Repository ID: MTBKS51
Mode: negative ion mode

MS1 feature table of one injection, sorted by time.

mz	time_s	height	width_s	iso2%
159.889	34	6.1e0	4	-
469.795	34	7.1e0	3	-
263.872	35	1.0e1	4	-
116.927	37	1.5e1	8	-
103.919	39	1.3e1	3	-
134.863	39	9.6e0	5	-
102.949	39	3.1e1	21	-
118.998	39	6.1e0	5	-
159.896	40	1.1e1	4	-
646.848	43	5.0e1	2	-
392.894	43	1.9e1	4	-
231.916	43	1.6e1	4	-
532.868	43	6.0e1	3	-
744.848	43	6.0e1	4	-
418.891	43	4.4e1	4	-
304.916	43	3.9e1	4	-
662.833	43	1.6e1	4	-
572.847	43	1.2e1	3	-
521.836	43	8.1e0	4	-
116.986	44	5.5e1	5	-
426.915	44	4.2e1	3	-
130.975	44	6.5e1	3	-
115.990	44	5.3e1	5	-
1048.460	49	5.5e1	2	-
666.809	51	4.8e1	2	-
740.647	51	4.7e1	2	-
352.822	51	4.1e1	4	-
652.841	51	3.5e1	3	-
667.871	51	3.5e1	3	-
466.810	52	6.4e1	6	-
165.041	52	6.0e1	3	-
175.044	52	5.5e1	4	-
703.966	52	4.5e1	5	-
124.983	52	2.9e1	4	-
544.696	52	1.8e1	4	-
446.916	52	1.5e1	3	-
107.992	53	4.5e1	5	-
330.874	53	6.0e1	4	-
339.076	53	3.8e1	3	-
642.674	53	3.1e1	3	-
